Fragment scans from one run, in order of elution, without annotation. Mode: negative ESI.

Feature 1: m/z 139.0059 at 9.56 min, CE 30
96.9589 | 1000
139.0055 | 383
70.9069 | 34
80.2958 | 34

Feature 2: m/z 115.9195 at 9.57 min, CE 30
115.9196 | 1000
89.0131 | 293
99.9246 | 226

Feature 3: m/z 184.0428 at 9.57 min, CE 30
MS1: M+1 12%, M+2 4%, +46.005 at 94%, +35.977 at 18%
184.0428 | 1000
166.0318 | 127
76.9687 | 55
94.9793 | 31
182.0276 | 20
157.0511 | 20
109.1451 | 6
78.9847 | 6
152.0843 | 5
163.0428 | 5

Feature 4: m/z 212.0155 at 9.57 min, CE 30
148.1122 | 1000
146.0964 | 456
92.0493 | 306
141.0004 | 292
136.0426 | 223
156.0116 | 191
134.0267 | 52

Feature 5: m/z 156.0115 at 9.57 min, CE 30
156.0115 | 1000
92.0493 | 378
88.0026 | 22

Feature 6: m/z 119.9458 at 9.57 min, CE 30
72.2698 | 1000
109.2978 | 811

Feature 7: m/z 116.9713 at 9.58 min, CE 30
99.9245 | 1000
90.0084 | 192
73.0280 | 45

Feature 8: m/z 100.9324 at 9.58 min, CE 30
100.9324 | 1000
99.9246 | 665

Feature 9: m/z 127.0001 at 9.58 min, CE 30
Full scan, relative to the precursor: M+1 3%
100.8961 | 1000
127.0006 | 815

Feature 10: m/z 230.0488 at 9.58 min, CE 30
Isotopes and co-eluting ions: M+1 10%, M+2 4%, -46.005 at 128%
184.0439 | 1000
217.9678 | 588
119.8766 | 263
87.0221 | 253

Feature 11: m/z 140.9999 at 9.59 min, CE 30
97.5165 | 1000
87.0766 | 984
126.7029 | 934
71.1223 | 886
99.0042 | 849

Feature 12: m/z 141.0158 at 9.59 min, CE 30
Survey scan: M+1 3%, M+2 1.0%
141.0188 | 1000
83.8796 | 522
99.0051 | 497

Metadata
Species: Homo sapiens
Mass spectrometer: Thermo Q Exactive HF hybrid Orbitrap
Mass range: lowmz
Genotype: HADHA mutant
Treatment: fatty acid supplementation
Material: iPSC-derived cardiomyocytes
Method: reversed phase C18, negative mode
Time: 12 days
Dataset: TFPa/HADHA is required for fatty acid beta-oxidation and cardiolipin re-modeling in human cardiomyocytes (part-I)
